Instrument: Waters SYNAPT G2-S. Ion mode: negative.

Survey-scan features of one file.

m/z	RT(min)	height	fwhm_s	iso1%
152.894	0.11	3.4e2	16	-
168.890	0.22	2.7e2	5	-
146.939	0.31	2.7e2	12	-
152.919	0.32	2.6e2	13	-
309.871	0.32	2.5e2	5	-
310.870	0.36	3.2e2	9	-
264.872	0.36	3.2e2	6	-
191.019	0.36	2.6e2	7	-
316.888	0.37	2.6e2	13	-
254.917	0.44	4.5e2	12	-
239.903	0.49	4.2e2	25	-
116.986	0.56	2.1e3	6	-
508.875	0.56	9.9e2	7	-
264.929	0.56	9.1e2	7	-
307.151	0.62	3.5e3	5	-
217.030	0.65	1.9e3	4	-
154.017	0.65	1.2e3	3	-
300.039	0.67	4.0e3	7	12
152.986	0.67	3.7e3	3	-
212.024	0.67	3.2e3	6	-
835.287	0.67	3.2e3	5	35
182.013	0.67	2.6e3	3	-
466.124	0.67	2.5e3	3	-
124.991	0.67	2.4e3	6	-
180.034	0.67	1.3e3	3	-
141.019	0.67	1.2e3	3	-
105.019	0.67	1.1e3	7	-
236.078	0.67	9.4e2	7	-
245.043	0.67	7.7e2	4	-
327.033	0.67	7.4e2	8	-
287.052	0.67	6.3e2	5	-
407.097	0.67	5.6e2	4	-
175.024	0.69	3.6e3	4	-
541.138	0.69	3.4e3	4	-
289.070	0.69	3.1e3	3	-
256.991	0.69	3.1e3	3	-
209.067	0.69	2.6e3	4	-
163.024	0.69	2.5e3	8	-
113.024	0.69	1.8e3	5	-
225.051	0.69	1.7e3	4	-
291.068	0.69	1.6e3	3	-
220.082	0.69	1.5e3	4	-
185.057	0.69	1.5e3	3	-
265.057	0.69	1.4e3	8	-
267.072	0.69	1.4e3	4	-
154.062	0.69	1.3e3	4	-
187.109	0.69	1.3e3	5	-
355.089	0.69	1.2e3	4	-
251.052	0.69	1.2e3	6	-
876.313	0.69	1.2e3	4	-
171.006	0.69	1.0e3	9	-
290.087	0.69	9.1e2	3	-
211.001	0.69	8.9e2	5	-
203.067	0.69	8.6e2	3	-
601.138	0.69	6.4e2	4	-
311.098	0.69	5.1e2	7	-
190.036	0.69	4.4e2	6	-
373.040	0.71	4.1e3	5	-
155.009	0.71	3.7e3	3	-
389.013	0.71	1.9e3	6	-
144.030	0.71	1.8e3	4	-
316.115	0.71	1.6e3	3	-
190.018	0.71	1.6e3	7	-
132.030	0.71	1.5e3	5	-
253.051	0.71	1.3e3	5	-
747.271	0.71	1.1e3	5	-
242.080	0.71	9.6e2	7	-
648.200	0.71	8.7e2	4	-
152.996	0.71	7.7e2	6	-
260.089	0.71	7.1e2	7	-
120.996	0.71	3.4e2	7	-
111.020	0.72	4.1e3	5	-
317.074	0.72	3.8e3	5	-
119.035	0.72	1.4e3	8	-
369.020	0.72	1.3e3	5	-
207.051	0.72	1.3e3	6	-
106.980	0.72	1.2e3	8	-
355.028	0.72	8.2e2	6	-
298.025	0.72	6.8e2	9	-
220.003	0.72	5.1e2	6	-
190.072	0.72	5.0e2	7	-
131.046	0.72	2.6e2	5	-
146.046	0.74	2.2e3	5	-
254.034	0.74	2.2e3	8	-
206.997	0.74	2.0e3	4	-
337.076	0.74	1.5e3	6	-
103.003	0.74	1.5e3	9	-
258.026	0.74	1.3e3	4	-
240.018	0.74	1.3e3	7	-
163.061	0.74	9.7e2	5	-
243.018	0.74	8.9e2	6	-
116.035	0.74	8.7e2	8	-
193.071	0.74	5.1e2	5	-
339.095	0.74	4.7e2	6	-
120.013	0.74	2.9e2	5	-
188.056	0.77	4.2e3	7	-
246.006	0.77	2.4e3	4	-
115.040	0.77	2.1e3	6	-
235.041	0.77	1.9e3	11	-
360.076	0.77	1.7e3	5	-
208.029	0.77	1.5e3	5	-
252.055	0.77	1.4e3	6	-
261.980	0.77	1.2e3	5	-
343.974	0.77	8.3e2	5	-
142.051	0.77	7.6e2	7	-
314.021	0.77	7.2e2	8	-
307.066	0.77	5.2e2	6	-
333.094	0.77	4.9e2	6	-
206.013	0.77	4.0e2	5	-
152.986	0.79	2.1e3	5	-
327.072	0.79	2.0e3	3	-
268.050	0.79	1.2e3	6	-
195.030	0.79	1.1e3	6	-
157.014	0.79	1.0e3	5	-
216.910	0.79	9.2e2	7	-
359.157	0.79	8.4e2	5	-
172.072	0.79	4.9e2	7	-
424.050	0.80	4.0e3	6	-
174.040	0.80	2.8e3	5	-
332.952	0.80	1.4e3	10	-
348.926	0.80	1.2e3	11	-
448.992	0.80	6.3e2	4	-
291.036	0.80	5.4e2	4	-
310.969	0.82	4.2e3	6	-
619.039	0.82	1.8e3	4	-
191.396	0.82	1.1e3	6	-
473.915	0.82	8.5e2	4	-
191.384	0.82	8.5e2	7	-
111.226	0.82	8.4e2	5	-
649.969	0.82	7.3e2	3	-
191.353	0.82	7.1e2	4	-
418.956	0.82	6.4e2	4	-
601.128	0.82	6.3e2	9	-
191.284	0.82	5.6e2	7	-
303.964	0.82	4.8e2	4	-
434.959	0.82	4.6e2	14	-
665.942	0.82	4.1e2	7	-
140.965	0.82	2.5e2	4	-
613.024	0.84	1.3e3	10	-
457.941	0.84	1.1e3	4	-
191.372	0.84	1.0e3	9	-
492.963	0.84	9.9e2	4	-
301.973	0.84	9.4e2	4	-
111.245	0.84	9.1e2	3	-
391.970	0.84	9.0e2	4	-
191.442	0.84	8.6e2	6	-
191.411	0.84	8.4e2	4	-
331.948	0.84	8.1e2	4	-
191.433	0.84	8.1e2	4	-
111.236	0.84	8.1e2	5	-
191.420	0.84	7.9e2	4	-
191.303	0.84	6.7e2	6	-
175.014	0.84	6.6e2	6	-
433.962	0.84	6.3e2	5	-
191.330	0.84	6.3e2	4	-
191.361	0.84	6.2e2	4	-
597.048	0.84	5.3e2	4	-
636.015	0.84	5.2e2	9	-
500.966	0.84	5.1e2	4	-
426.071	0.84	5.0e2	13	-
111.210	0.84	4.9e2	10	-
345.963	0.84	3.8e2	9	-
288.986	0.84	3.5e2	4	-
191.477	0.84	2.9e2	8	-
111.222	0.85	9.1e2	6	-
103.040	0.85	8.6e2	8	-
191.342	0.85	5.2e2	7	-
191.314	0.85	5.2e2	9	-
111.216	0.85	4.9e2	9	-
111.258	0.85	4.1e2	7	-
194.927	0.85	2.9e2	7	-
407.008	0.85	2.6e2	9	-
273.029	0.87	3.5e3	4	-
297.120	0.87	1.1e3	6	-
271.007	0.87	2.8e2	6	-
369.104	0.89	4.1e3	4	-
327.072	0.89	3.0e3	6	-
174.040	0.89	2.5e3	4	-
268.050	0.89	2.0e3	6	-
189.982	0.89	1.9e3	3	-
124.040	0.89	1.7e3	6	-
271.057	0.89	1.3e3	8	-
184.956	0.89	6.2e2	10	-
279.019	0.89	5.6e2	8	-
236.972	0.89	5.5e2	9	-
263.023	0.89	5.3e2	5	-
283.050	0.89	4.6e2	6	-
451.112	0.89	4.6e2	3	-
341.146	0.89	4.3e2	7	-
191.001	0.91	1.5e3	6	-
565.060	0.91	1.0e3	7	-
218.013	0.91	8.5e2	4	-
489.074	0.91	8.0e2	5	-
191.406	0.91	5.7e2	7	-
111.231	0.91	5.6e2	9	-
206.997	0.91	4.5e2	9	-
111.201	0.91	3.9e2	7	-
217.035	0.92	3.5e3	5	-
199.025	0.92	2.2e3	8	-
155.035	0.92	1.8e3	8	-
177.040	0.92	1.4e3	5	-
373.040	0.92	1.1e3	6	-
284.045	0.92	1.0e3	4	-
130.051	0.92	1.0e3	5	-
173.057	0.92	6.0e2	8	-
348.088	0.92	5.6e2	5	-
341.899	0.92	3.3e2	12	-
192.981	0.95	7.3e2	4	-
266.035	0.95	6.9e2	6	-
244.976	0.95	5.8e2	6	-
199.942	0.95	4.1e2	16	-
531.205	0.95	3.3e2	8	-
678.260	0.97	2.8e3	4	-
210.044	0.97	2.6e3	10	-
343.028	0.97	1.8e3	4	-
409.002	0.97	1.1e3	6	-
402.993	0.97	8.5e2	3	-
417.948	0.97	7.2e2	7	-
227.023	0.97	7.1e2	7	-
424.976	0.97	5.6e2	8	-
287.041	0.99	2.9e3	7	13
477.126	0.99	2.9e3	5	-
325.018	0.99	2.8e3	3	-
219.993	0.99	1.0e3	3	-
338.050	0.99	9.6e2	9	-
292.959	0.99	8.8e2	5	-
565.009	0.99	7.3e2	5	-
350.109	0.99	6.3e2	4	-
131.023	0.99	4.7e2	12	-
385.985	0.99	3.8e2	4	-
173.093	1.00	3.8e3	4	-
419.120	1.00	3.5e3	4	-
216.099	1.00	2.1e3	4	-
245.012	1.00	1.8e3	4	-
250.039	1.00	1.6e3	3	-
187.072	1.00	1.4e3	7	-
222.044	1.00	6.2e2	8	-
116.035	1.00	4.6e2	5	-
133.050	1.00	4.4e2	13	-
213.002	1.00	3.1e2	14	-
144.066	1.02	3.8e3	4	-
195.033	1.02	3.4e3	6	-
181.012	1.02	3.0e3	5	-
243.063	1.02	2.6e3	3	-
102.056	1.02	2.4e3	4	-
321.083	1.02	1.8e3	4	-
279.072	1.02	1.7e3	8	-
141.019	1.02	1.6e3	9	-
355.030	1.02	1.0e3	4	-
417.036	1.02	9.8e2	4	-
278.980	1.02	8.0e2	5	-
200.057	1.02	7.8e2	3	-
100.076	1.02	7.2e2	5	-
368.059	1.02	7.1e2	4	-
146.046	1.02	6.6e2	5	-
336.040	1.02	5.7e2	11	-
150.971	1.02	3.6e2	7	-
517.087	1.02	3.1e2	4	-
557.224	1.02	2.9e2	6	-
455.088	1.04	3.5e3	6	-
233.013	1.04	2.6e3	3	-
194.960	1.04	2.6e3	5	-
470.095	1.04	1.9e3	5	-
622.174	1.04	1.7e3	4	-
168.981	1.04	1.6e3	7	-
151.040	1.04	1.0e3	4	-
340.066	1.04	9.1e2	7	-
173.082	1.04	8.3e2	5	-
207.014	1.04	6.9e2	8	-
169.050	1.04	5.3e2	7	-
194.991	1.04	4.5e2	22	-
442.070	1.04	2.8e2	8	-
135.030	1.05	2.8e3	6	-
418.111	1.05	2.8e3	5	-
399.938	1.05	1.5e3	10	28
406.963	1.05	1.1e3	10	-
297.002	1.05	1.0e3	9	-
390.990	1.05	9.6e2	6	-
558.989	1.05	5.9e2	6	-
354.052	1.05	5.6e2	8	-
497.105	1.05	5.3e2	8	-
228.997	1.05	5.2e2	9	-
315.071	1.05	5.1e2	7	-
236.971	1.05	4.9e2	5	-
347.000	1.05	4.2e2	12	-
340.992	1.05	3.7e2	11	-
234.008	1.05	3.2e2	4	-
362.975	1.05	3.0e2	12	-
210.934	1.05	2.9e2	7	-
460.081	1.05	2.8e2	5	-
248.024	1.05	2.8e2	8	-
401.037	1.05	2.6e2	9	-
538.063	1.05	2.5e2	4	-
180.067	1.07	1.6e3	5	-
324.077	1.07	1.6e3	5	-
204.981	1.07	8.2e2	6	-
314.942	1.07	5.2e2	9	-
440.971	1.07	4.1e2	8	-
323.019	1.07	3.4e2	6	-
405.009	1.07	3.2e2	4	-
305.088	1.07	3.0e2	11	-
470.132	1.07	2.9e2	7	-
138.020	1.07	2.7e2	13	-
497.036	1.07	2.4e2	4	-
187.025	1.09	3.1e3	8	11
189.040	1.09	2.1e3	5	-
124.007	1.09	1.7e3	5	-
382.138	1.09	1.5e3	3	-
143.035	1.09	1.1e3	5	-
231.099	1.09	9.7e2	7	-
307.024	1.09	9.5e2	4	-
364.128	1.09	8.7e2	5	-
551.164	1.09	8.3e2	8	-
190.965	1.09	8.2e2	8	-
428.048	1.09	5.6e2	10	-
224.059	1.09	4.2e2	5	-
314.020	1.09	4.0e2	8	-
351.061	1.09	3.8e2	10	-
389.033	1.09	2.7e2	7	-
113.024	1.11	2.9e3	10	-
317.051	1.11	2.9e3	4	-
297.980	1.11	2.3e3	6	-
296.118	1.11	1.8e3	4	-
253.040	1.11	1.7e3	4	-
279.073	1.11	1.4e3	5	-
379.973	1.11	1.2e3	5	-
493.123	1.11	9.8e2	7	-
295.060	1.11	9.3e2	7	-
303.083	1.11	9.0e2	9	-
131.035	1.11	7.9e2	10	-
203.997	1.11	6.5e2	5	-
291.068	1.11	2.9e2	7	-
325.067	1.11	2.6e2	9	-
125.024	1.13	4.1e3	6	-
581.175	1.13	3.7e3	5	22
257.078	1.13	2.0e3	6	-
354.084	1.13	1.4e3	5	-
217.036	1.13	1.3e3	6	-
257.028	1.13	1.2e3	5	-
269.028	1.13	1.1e3	6	-
396.055	1.13	1.0e3	6	-
289.057	1.13	9.3e2	4	-
199.024	1.13	6.6e2	7	-
155.034	1.13	6.1e2	6	-
193.036	1.13	5.8e2	7	-
371.023	1.13	5.5e2	5	-
191.056	1.13	5.3e2	9	-
128.071	1.13	5.2e2	10	-
327.034	1.13	4.9e2	10	-
301.055	1.13	4.2e2	6	-
516.084	1.13	3.6e2	9	-
412.973	1.13	3.2e2	8	-
679.138	1.13	2.7e2	9	-
281.028	1.15	3.9e3	5	-
174.077	1.15	2.5e3	5	-
173.987	1.15	1.0e3	8	-
217.977	1.15	1.0e3	5	-
299.039	1.15	8.7e2	7	-
294.064	1.15	6.8e2	10	-
314.100	1.15	5.2e2	3	-
225.051	1.15	5.0e2	8	-
103.040	1.15	5.0e2	8	-
311.040	1.15	4.6e2	11	-
513.196	1.15	4.5e2	4	-
242.017	1.15	4.3e2	3	-
642.134	1.15	3.5e2	7	-
501.056	1.15	3.3e2	13	-
330.916	1.15	2.7e2	7	-
313.060	1.15	2.6e2	15	-
481.072	1.17	2.8e3	6	18
135.056	1.17	1.7e3	3	-
145.014	1.17	1.5e3	12	-
295.104	1.17	8.5e2	9	-
287.042	1.17	8.0e2	4	-
100.040	1.17	8.0e2	5	-
300.074	1.17	7.0e2	6	-
286.105	1.17	4.9e2	8	-
338.048	1.17	3.8e2	7	-
206.997	1.19	2.1e3	4	-
130.051	1.19	2.0e3	4	-
142.051	1.19	1.5e3	10	-
286.004	1.19	1.4e3	4	-
357.087	1.19	1.4e3	5	32
305.052	1.19	1.1e3	10	-
300.072	1.19	7.8e2	9	-
602.243	1.19	7.1e2	4	-
247.081	1.19	4.5e2	5	-
280.088	1.19	4.1e2	4	-
304.103	1.19	4.0e2	7	-
246.099	1.19	4.0e2	3	-
160.041	1.19	3.1e2	6	-
109.028	1.19	2.7e2	7	-
507.137	1.20	3.8e3	3	-
192.981	1.20	3.5e3	4	-
302.089	1.20	3.5e3	4	-
337.079	1.20	2.0e3	4	-
179.035	1.20	1.7e3	6	-
101.024	1.20	1.2e3	10	-
546.095	1.20	8.9e2	3	-
292.049	1.20	7.2e2	14	-
